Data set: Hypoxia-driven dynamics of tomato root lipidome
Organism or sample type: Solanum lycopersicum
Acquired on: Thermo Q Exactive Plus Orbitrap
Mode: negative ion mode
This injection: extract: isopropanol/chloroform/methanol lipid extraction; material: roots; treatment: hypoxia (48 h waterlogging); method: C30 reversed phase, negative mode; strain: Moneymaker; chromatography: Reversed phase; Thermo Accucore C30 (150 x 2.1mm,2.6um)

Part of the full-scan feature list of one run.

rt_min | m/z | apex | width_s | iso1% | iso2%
26.93 | 134.893 | 5.1e5 | 4 | - | -
26.95 | 226.978 | 3.3e6 | 8 | 5 | 1
26.97 | 113.987 | 6.6e5 | 20 | - | -
26.97 | 100.932 | 6.0e5 | 29 | - | -
26.99 | 697.650 | 2.1e6 | 5 | 51 | 14
27.02 | 955.761 | 8.8e5 | 8 | 66 | 22
27.05 | 248.960 | 6.8e6 | 7 | 5 | 1
27.05 | 180.972 | 6.9e5 | 5 | 2 | -
27.05 | 222.878 | 5.4e5 | 7 | - | -
27.13 | 943.761 | 9.7e5 | 5 | 61 | 23
27.20 | 134.893 | 5.2e5 | 5 | - | -
27.25 | 955.761 | 8.8e5 | 6 | 71 | 25
27.28 | 248.960 | 6.3e6 | 7 | 5 | 1
27.28 | 197.962 | 1.3e6 | 7 | 3 | -
27.29 | 226.978 | 3.3e6 | 13 | 5 | 1
27.29 | 271.016 | 1.5e6 | 12 | 6 | -
27.29 | 100.932 | 5.5e5 | 12 | - | -
27.31 | 711.666 | 6.5e5 | 5 | 52 | 14
27.37 | 969.776 | 1.1e6 | 5 | 66 | 22
27.47 | 957.776 | 5.8e5 | 5 | 67 | 22
27.57 | 969.776 | 8.5e5 | 6 | 61 | 24
27.60 | 113.987 | 6.4e5 | 15 | - | -
27.61 | 725.682 | 1.2e6 | 6 | 50 | 13
27.64 | 113.987 | 7.4e5 | 13 | - | -
27.71 | 197.962 | 1.3e6 | 18 | 3 | -
27.79 | 971.792 | 7.7e5 | 5 | 69 | 25
27.88 | 112.984 | 3.1e7 | 305 | - | -
27.88 | 739.698 | 5.4e5 | 6 | 57 | 12
27.91 | 100.932 | 6.1e5 | 16 | - | -
28.17 | 100.932 | 6.2e5 | 21 | - | -
28.24 | 294.950 | 6.7e5 | 74 | - | -
28.56 | 113.987 | 7.0e5 | 43 | - | -
28.58 | 226.978 | 5.5e6 | 633 | - | -
28.69 | 248.960 | 8.6e6 | 103 | 4 | -
28.69 | 271.016 | 2.7e6 | 130 | 5 | -
28.82 | 197.962 | 2.1e6 | 44 | 3 | -
28.97 | 134.893 | 5.0e5 | 27 | - | -
29.36 | 134.893 | 5.9e5 | 17 | - | -
29.59 | 134.893 | 6.6e5 | 16 | - | -
29.70 | 100.932 | 5.6e5 | 17 | - | -
29.89 | 134.893 | 7.6e5 | 20 | - | -
30.19 | 134.893 | 7.6e5 | 23 | - | -
30.22 | 212.849 | 1.1e6 | 127 | - | -
30.22 | 210.848 | 7.2e5 | 129 | - | -
30.22 | 206.850 | 6.6e5 | 128 | - | -
30.22 | 208.848 | 5.5e5 | 127 | - | -
30.41 | 209.849 | 7.2e5 | 134 | - | -
30.44 | 134.893 | 6.1e5 | 13 | - | -
30.51 | 197.807 | 1.8e6 | 73 | - | -
30.59 | 195.810 | 1.4e6 | 76 | - | -
30.59 | 199.804 | 8.9e5 | 72 | - | -
30.98 | 134.893 | 7.9e5 | 13 | - | -
31.25 | 117.935 | 6.5e5 | 47 | - | -
31.30 | 134.893 | 9.5e5 | 23 | - | -
31.43 | 290.866 | 5.9e5 | 616 | - | -
31.60 | 117.935 | 7.7e5 | 21 | - | -
31.83 | 117.935 | 8.6e5 | 25 | - | -
32.13 | 117.935 | 7.9e5 | 8 | - | -
32.39 | 134.893 | 1.2e6 | 49 | - | -
32.39 | 228.905 | 5.2e5 | 406 | - | -
32.57 | 158.974 | 1.1e7 | 283 | 3 | 3
32.57 | 212.910 | 3.7e6 | 288 | - | -
32.57 | 159.975 | 1.2e6 | 269 | 10 | -
32.57 | 116.920 | 8.8e5 | 112 | - | -
32.57 | 156.980 | 5.7e5 | 266 | 4 | 11
32.60 | 100.932 | 2.1e6 | 135 | - | -
32.60 | 117.935 | 9.6e5 | 25 | - | -
32.67 | 117.935 | 7.6e5 | 23 | - | -
32.82 | 116.920 | 6.6e5 | 7 | - | -
32.91 | 134.893 | 8.9e5 | 14 | - | -
33.61 | 134.893 | 8.7e5 | 14 | - | -
33.66 | 113.987 | 6.7e5 | 9 | - | -
33.68 | 134.893 | 8.1e5 | 7 | - | -
33.82 | 134.893 | 8.4e5 | 9 | - | -
33.87 | 113.988 | 7.3e5 | 34 | - | -
34.11 | 134.893 | 8.3e5 | 25 | - | -
34.61 | 134.893 | 8.0e5 | 30 | - | -
34.61 | 117.935 | 6.1e5 | 26 | - | -
34.87 | 134.893 | 7.8e5 | 13 | - | -
34.94 | 113.988 | 7.7e5 | 61 | - | -
35.05 | 134.893 | 7.1e5 | 16 | - | -
35.27 | 117.935 | 5.7e5 | 42 | - | -
35.42 | 100.932 | 1.0e6 | 62 | - | -
35.72 | 134.893 | 6.0e5 | 10 | - | -
35.86 | 134.893 | 6.0e5 | 47 | - | -
36.44 | 384.935 | 5.4e5 | 383 | - | -
36.46 | 112.984 | 3.4e7 | 355 | 2 | -
36.70 | 134.893 | 5.1e5 | 10 | - | -
36.77 | 134.893 | 5.0e5 | 15 | - | -
37.00 | 134.893 | 4.9e5 | 10 | - | -
37.88 | 113.987 | 7.5e5 | 27 | - | -
38.34 | 231.931 | 5.8e5 | 35 | - | -
38.36 | 117.935 | 8.7e5 | 21 | - | -
38.39 | 236.930 | 7.7e5 | 10 | 3 | -
38.39 | 234.929 | 5.7e5 | 10 | - | -
38.39 | 233.930 | 5.2e5 | 10 | - | -
38.42 | 180.972 | 2.0e6 | 6 | - | -
38.42 | 316.948 | 5.0e5 | 6 | - | -
38.46 | 116.927 | 1.5e7 | 11 | 0 | 3
38.46 | 117.935 | 1.3e6 | 22 | - | -
38.46 | 113.925 | 7.6e5 | 5 | - | -
38.46 | 100.924 | 5.2e5 | 12 | 7 | -
38.52 | 117.927 | 1.7e6 | 28 | 8 | 2
38.52 | 222.878 | 9.8e5 | 21 | - | -
38.52 | 220.877 | 6.4e5 | 22 | - | -
38.52 | 219.878 | 6.2e5 | 21 | - | -
38.52 | 216.879 | 5.4e5 | 22 | - | -
38.52 | 117.918 | 5.2e5 | 25 | - | -
38.54 | 132.922 | 6.2e6 | 22 | - | -
38.54 | 258.901 | 4.4e6 | 31 | - | -
38.54 | 100.932 | 4.1e6 | 37 | - | -
38.54 | 200.858 | 1.9e6 | 38 | - | -
38.54 | 160.917 | 1.3e6 | 23 | - | -
38.54 | 113.925 | 9.0e5 | 17 | - | -
38.54 | 274.896 | 8.8e5 | 16 | - | -
38.54 | 259.901 | 8.7e5 | 35 | - | -
38.54 | 142.928 | 8.0e5 | 16 | - | -
38.54 | 114.933 | 7.0e5 | 25 | - | -
38.54 | 336.856 | 6.9e5 | 13 | 9 | 39
38.54 | 134.893 | 5.3e5 | 11 | - | -
38.64 | 149.936 | 1.1e6 | 24 | - | -
38.78 | 113.925 | 7.5e5 | 7 | - | -
38.79 | 335.912 | 5.7e5 | 56 | - | -
38.80 | 160.917 | 7.4e5 | 10 | - | -
38.85 | 113.925 | 6.5e5 | 12 | - | -
38.90 | 149.936 | 8.5e5 | 82 | - | -
38.97 | 160.917 | 5.4e5 | 6 | - | -
39.03 | 113.925 | 7.0e5 | 8 | - | -
39.03 | 142.928 | 6.9e5 | 8 | 2 | 11
39.13 | 100.932 | 2.6e6 | 6 | - | -
39.16 | 113.925 | 5.8e5 | 8 | - | -
39.26 | 100.932 | 2.4e6 | 5 | - | -
39.26 | 142.928 | 6.7e5 | 25 | - | -
39.26 | 113.925 | 5.8e5 | 5 | - | -
39.36 | 100.932 | 2.4e6 | 24 | - | -
39.41 | 113.925 | 5.8e5 | 8 | - | -
39.65 | 113.925 | 5.3e5 | 8 | - | -
39.71 | 100.932 | 1.9e6 | 3 | - | -
39.79 | 113.925 | 5.0e5 | 8 | - | -
39.86 | 100.932 | 2.1e6 | 8 | - | -
39.86 | 142.928 | 6.1e5 | 23 | - | -
39.99 | 142.928 | 5.8e5 | 7 | - | -
40.00 | 100.932 | 2.1e6 | 12 | - | -
40.00 | 113.925 | 5.4e5 | 6 | - | -
40.16 | 142.928 | 5.7e5 | 9 | - | -
40.20 | 113.925 | 5.6e5 | 12 | - | -
40.25 | 142.928 | 5.3e5 | 4 | - | -
40.33 | 100.932 | 2.1e6 | 14 | - | -
40.34 | 113.925 | 5.1e5 | 13 | - | -
40.38 | 149.936 | 7.0e5 | 10 | - | -
40.55 | 100.932 | 2.2e6 | 12 | - | -
40.56 | 113.925 | 4.9e5 | 4 | - | -
40.61 | 100.932 | 2.0e6 | 3 | - | -
40.84 | 142.928 | 5.5e5 | 35 | - | -
40.92 | 113.925 | 5.4e5 | 21 | - | -
